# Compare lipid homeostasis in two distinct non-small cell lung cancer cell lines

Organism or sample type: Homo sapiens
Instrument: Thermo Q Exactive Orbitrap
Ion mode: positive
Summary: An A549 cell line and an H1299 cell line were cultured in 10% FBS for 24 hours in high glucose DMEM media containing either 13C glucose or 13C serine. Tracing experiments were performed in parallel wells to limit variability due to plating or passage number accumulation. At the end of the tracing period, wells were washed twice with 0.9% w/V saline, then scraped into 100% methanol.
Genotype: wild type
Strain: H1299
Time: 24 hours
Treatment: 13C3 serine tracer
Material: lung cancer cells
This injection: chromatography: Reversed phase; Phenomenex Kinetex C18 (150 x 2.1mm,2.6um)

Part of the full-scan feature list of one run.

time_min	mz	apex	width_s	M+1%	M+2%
14.17	780.5811	5.0e6	7	24	-
14.17	784.5833	4.9e6	6	50	-
14.17	888.6479	3.9e6	9	60	-
14.17	850.6328	2.5e6	17	-	-
14.17	875.6480	1.9e6	18	-	-
14.19	860.6140	2.4e6	5	53	-
14.20	838.6320	5.1e7	6	52	15
14.21	734.6151	6.1e6	5	50	13
14.21	555.5347	1.6e6	6	49	-
14.22	768.5522	6.4e6	7	56	-
14.23	796.6206	1.8e7	7	51	15
14.24	746.5701	1.1e8	6	54	60
14.24	605.5505	3.9e6	6	52	12
14.24	826.6319	2.8e6	17	51	18
14.24	808.6656	2.2e6	7	65	29
14.24	822.6369	2.9e7	8	55	14
14.24	804.5897	4.8e6	7	50	20
14.27	788.6170	5.6e8	7	49	14
14.27	796.5847	1.1e7	6	54	41
14.27	1576.2266	7.5e6	5	99	54
14.27	1536.1859	1.6e6	6	67	-
14.28	584.5248	1.1e7	6	35	7
14.28	846.6398	1.6e6	8	61	-
14.30	810.5984	2.2e7	9	48	-
14.30	549.4877	1.1e7	6	33	6
14.31	811.6687	1.2e7	7	60	27
14.31	946.7194	3.1e6	5	60	39
14.31	758.6058	2.5e6	13	49	-
14.31	766.5750	1.6e6	7	59	-
14.33	772.5861	1.1e7	6	53	33
14.34	972.7354	1.3e7	6	70	73
14.34	776.6172	1.9e6	6	51	-
14.35	994.7169	2.0e6	8	65	57
14.35	954.7242	1.9e6	6	67	71
14.36	814.6324	1.7e8	8	53	15
14.36	848.6528	4.8e6	7	53	18
14.36	670.4450	2.4e6	6	82	-
14.38	836.6143	1.0e7	9	51	-
14.38	658.5406	2.6e6	6	41	-
14.39	760.6211	3.6e6	7	46	-
14.40	754.5752	6.6e6	7	45	14
14.42	610.5407	1.6e7	7	42	9
14.42	776.6218	2.0e6	9	54	16
14.43	822.6014	4.7e6	9	62	-
14.43	615.4960	2.2e6	8	41	11
14.44	575.5036	9.3e6	6	41	8
14.45	914.6643	2.1e6	8	57	21
14.46	877.8054	5.8e6	21	30	-
14.46	704.5594	1.6e6	6	51	20
14.48	799.6693	4.8e6	7	57	27
14.49	864.6482	3.1e7	16	54	16
14.49	876.8020	9.7e6	22	-	-
14.49	824.6080	2.6e6	10	-	-
14.49	886.6303	2.4e6	9	63	-
14.50	758.2224	5.1e6	5	66	46
14.50	684.5565	2.3e6	6	45	11
14.52	780.5909	2.1e7	11	48	18
14.52	798.6378	6.7e6	7	48	13
14.52	905.8369	3.8e6	38	-	-
14.52	802.5731	3.0e6	9	46	8
14.53	890.6641	1.4e7	8	58	-
14.56	840.6482	1.0e7	10	52	14
14.56	892.6705	2.3e6	8	21	-
14.58	565.5670	2.8e7	6	42	7
14.58	730.5752	1.7e7	6	46	16
14.58	660.5565	2.6e6	6	43	11
14.58	587.5489	2.4e6	7	33	15
14.62	748.6220	4.1e7	7	45	12
14.62	603.5722	2.3e7	6	36	8
14.62	802.6327	1.1e7	9	50	13
14.62	904.8334	6.1e6	42	-	-
14.62	770.6042	2.8e6	7	46	-
14.62	598.5409	2.2e6	6	37	-
14.62	586.5456	1.5e6	5	-	-
14.63	608.5274	4.5e6	6	40	-
14.63	563.5038	1.8e6	6	43	-
14.64	568.5349	2.0e7	5	40	7
14.64	1136.8047	6.6e6	5	70	47
14.64	1158.7864	2.5e6	6	74	48
14.65	772.6222	1.6e7	7	49	-
14.65	784.6667	5.4e6	6	59	78
14.65	636.5563	2.3e6	12	43	10
14.65	766.6561	2.0e6	6	64	69
14.67	824.6530	2.3e7	7	53	15
14.67	804.5913	2.1e6	6	53	-
14.67	877.6638	2.1e6	19	67	-
14.67	756.5908	1.7e6	10	49	21
14.67	846.6370	1.6e6	10	-	-
14.68	698.2553	2.3e6	5	63	34
14.71	828.6479	5.6e6	8	50	16
14.71	874.6534	1.8e6	19	-	-
14.72	810.6825	2.3e7	6	75	104
14.72	792.6717	8.1e6	6	77	105
14.72	832.6639	5.6e6	6	76	105
14.76	774.6375	2.4e7	7	48	12
14.76	624.5563	1.7e6	6	41	8
14.77	787.6693	1.5e7	7	52	29
14.77	828.5880	1.7e6	6	53	15
14.78	806.6067	1.4e7	6	51	18
14.81	649.6232	4.1e6	6	41	10
14.82	822.7409	3.5e7	7	53	14
14.82	627.6415	2.6e7	6	44	9
14.82	609.6309	2.6e7	5	40	8
14.82	824.6170	2.3e6	7	62	41
14.82	626.6353	1.8e6	6	-	-
14.83	813.6853	5.9e7	7	64	62
14.83	844.7228	3.0e6	7	53	14
14.83	608.6248	1.8e6	6	-	-
14.84	835.6665	5.0e6	8	64	62
14.85	586.5407	1.6e7	6	39	8
14.85	790.6328	4.2e6	7	51	-
14.86	551.5036	2.3e7	6	39	7
14.86	591.4959	4.3e6	6	36	7
14.86	848.6530	4.0e6	8	59	-
14.88	774.6015	2.9e6	8	53	39
14.89	866.6638	1.1e7	11	57	16
14.90	800.6536	2.5e6	15	49	13
14.93	974.7511	1.7e7	6	68	54
14.93	996.7328	4.6e6	6	71	52
14.93	956.7402	2.2e6	6	69	53
14.96	816.6482	2.3e7	9	51	14
14.96	892.6796	6.8e6	8	55	17
14.96	850.6687	4.6e6	10	55	15
14.96	838.6301	1.9e6	11	50	-
14.97	800.6172	2.2e6	9	66	63
14.98	595.5297	4.4e6	7	42	9
14.99	612.5564	6.3e7	7	42	9
14.99	798.6823	2.0e6	6	61	59
15.00	617.5113	1.4e7	7	40	9
15.01	577.5192	5.0e7	6	41	9
15.01	646.6133	4.0e6	5	50	16
15.01	628.6026	3.5e6	6	51	21
15.01	627.5346	2.4e6	6	49	12
15.07	832.2411	2.6e6	6	75	55
15.09	842.6638	1.8e7	9	56	15
15.09	766.6923	1.9e6	14	50	-
15.10	864.6459	2.0e6	9	56	-
15.10	824.6175	2.0e6	6	53	48
15.12	644.5611	3.0e6	6	43	10
15.13	655.6034	3.4e7	6	45	10
15.13	660.5585	6.9e6	6	44	-
15.13	822.7560	1.8e6	15	-	-
15.13	638.5732	3.5e7	7	45	9
15.13	643.5274	6.0e6	7	40	9
15.13	620.5663	4.5e6	6	43	10
15.13	621.5456	1.6e6	7	45	10
15.16	603.5350	1.4e7	7	43	9
15.16	801.6852	3.5e6	7	56	32
15.16	850.6332	2.4e6	6	71	83
15.20	808.6225	7.0e6	6	52	17
15.20	662.5723	2.0e6	6	47	9
15.22	688.5879	3.5e6	7	45	11
15.25	629.5509	2.3e6	5	42	9
15.26	907.8523	1.8e6	53	-	-
15.27	758.6065	2.4e6	8	46	19
15.28	869.6831	1.7e6	15	-	-
15.29	772.2745	1.9e6	5	72	48
15.32	868.6797	3.1e6	15	-	-
15.37	593.5983	1.8e7	7	43	8
15.37	626.5721	2.0e6	7	41	9
15.38	812.6980	2.7e7	6	67	80
15.38	794.6872	9.8e6	6	68	78
15.38	834.6796	7.7e6	7	72	81
15.38	902.8179	4.7e6	48	64	-
15.38	615.5799	2.1e6	7	34	9
15.38	714.6032	1.6e6	8	49	14
15.38	632.6331	1.5e6	6	56	-
15.39	906.8488	2.9e6	59	-	-
15.40	631.6033	3.1e7	6	41	8
15.40	614.5766	1.9e6	6	-	-
15.41	596.5661	2.6e7	6	42	9
15.41	636.5585	7.6e6	6	39	6
15.41	776.6533	3.6e6	8	47	14
15.42	681.6190	1.5e7	6	48	10
15.42	686.5741	2.9e6	6	39	-
15.43	664.5917	3.0e6	7	42	10
15.44	852.6844	2.0e6	9	53	16
15.50	803.6725	2.3e6	10	-	-
15.54	802.6691	4.6e6	10	-	-
15.54	746.6083	2.2e6	5	48	13
15.54	622.6134	1.7e6	6	55	-
15.54	604.6027	2.1e6	6	45	-
15.56	555.5347	7.7e6	6	42	7
15.57	815.7005	2.9e7	7	61	47
15.57	537.5242	9.6e6	6	40	7
15.57	837.6821	3.1e6	8	61	42
15.57	577.5168	2.6e6	6	36	6
15.57	894.6953	1.7e6	15	58	19
15.58	655.6727	3.5e7	6	46	11
15.58	637.6622	3.3e7	6	46	10
15.58	677.6545	7.7e6	6	42	9
15.58	654.6666	2.6e6	6	-	-
15.59	636.6562	2.4e6	6	-	-
15.61	792.7080	2.5e6	15	-	-
15.62	650.6357	1.1e7	6	38	8
15.62	632.6252	1.1e7	6	37	7
15.62	630.6186	1.1e7	6	-	-
15.62	648.6291	1.1e7	6	-	-
15.62	649.6324	8.5e6	6	-	-
15.62	631.6218	8.0e6	6	-	-
15.62	672.6173	2.4e6	6	37	-
15.62	670.6107	2.2e6	6	-	-
15.62	671.6141	1.8e6	6	-	-
15.67	802.6328	1.5e6	7	60	64
15.68	614.5720	8.2e6	6	41	7
15.68	579.5349	1.1e7	6	41	-
15.68	619.5272	2.7e6	6	38	9
15.70	603.5326	2.1e6	7	-	-
15.71	581.5505	6.8e6	7	43	9
15.72	563.5400	5.4e6	7	42	8
15.74	538.5277	1.8e6	6	20	4
15.74	572.5615	1.5e6	6	41	9
15.75	828.6488	1.6e6	7	68	105
15.77	844.6798	6.6e6	12	55	11
15.83	640.5877	1.2e7	8	45	9
15.83	645.5428	3.6e6	8	44	9
15.84	605.5505	8.5e6	8	43	8
15.87	861.8143	2.1e6	26	64	78
15.87	878.6999	1.7e6	9	61	17
15.88	848.7710	4.4e6	26	62	26
15.88	851.7810	2.6e6	26	56	40
15.88	598.5771	2.3e6	6	40	8
15.89	859.8076	1.7e6	26	76	-
15.90	852.6489	2.6e6	7	61	64
15.93	870.6952	1.2e7	10	56	17
15.99	666.6033	4.4e6	7	46	10
15.99	660.6142	1.6e6	275	-	-
16.00	631.5662	1.9e6	8	43	10
16.01	657.5820	2.7e6	6	44	10
16.06	896.7110	2.3e6	20	54	16
16.11	818.7237	1.8e6	14	62	-
16.15	920.7113	4.0e6	9	59	18
16.30	785.7394	3.5e7	11	51	15
16.30	790.6939	3.6e6	10	48	-
16.35	804.6841	1.6e6	10	-	-
16.43	830.7001	3.6e6	12	51	14
16.48	650.6448	7.8e6	7	-	-
16.48	632.6343	7.5e6	7	-	-
16.48	652.6513	7.5e6	7	41	8
16.48	634.6407	7.0e6	7	37	7
16.48	651.6481	5.9e6	7	-	-
16.48	633.6375	5.4e6	7	-	-
16.48	672.6265	1.7e6	6	-	-
16.48	674.6328	1.7e6	7	39	7
16.57	565.5555	4.4e6	6	39	8
16.57	583.5660	4.1e6	6	41	9
16.58	832.6705	2.2e6	7	-	-
16.58	831.6676	1.7e6	7	-	-
16.61	830.6644	2.4e6	7	-	-
16.69	846.6952	1.6e6	11	57	14
16.69	642.6032	1.5e6	7	42	9
16.70	607.5660	2.8e6	7	41	-
16.71	932.8646	2.9e6	54	67	-
16.72	877.7965	2.1e6	32	55	-
16.75	874.7866	1.9e6	57	61	-
16.77	565.5557	2.0e6	7	40	8
16.84	872.7111	5.8e6	17	54	16
16.91	898.7266	8.4e6	12	59	20
17.11	841.8021	4.9e6	18	58	16
17.13	922.7269	1.6e6	10	62	-
17.39	768.7082	4.3e6	12	53	-
17.51	699.5960	5.0e6	7	46	10
17.60	863.6922	1.8e6	13	66	20
17.61	880.7186	3.3e6	12	67	23
17.70	1427.9974	1.6e6	11	89	38
17.82	584.5615	1.6e6	7	37	-
17.94	794.7236	1.3e7	14	55	16
18.08	900.7424	4.7e6	13	56	16
18.14	926.7580	1.6e6	14	64	18
18.48	867.8177	3.2e6	18	59	17
18.53	820.7394	1.8e7	16	57	19
18.53	825.6942	1.9e6	16	58	16
18.91	893.8337	3.1e6	20	63	17
19.11	846.7553	8.9e6	21	60	-
19.16	848.7616	1.6e6	21	-	-
19.33	1092.8886	2.1e6	281	90	-
19.37	882.7340	2.2e6	9	67	22
19.52	714.6185	3.6e6	14	54	14
19.55	813.7707	3.2e7	13	56	17
19.58	818.7253	3.3e6	14	51	-
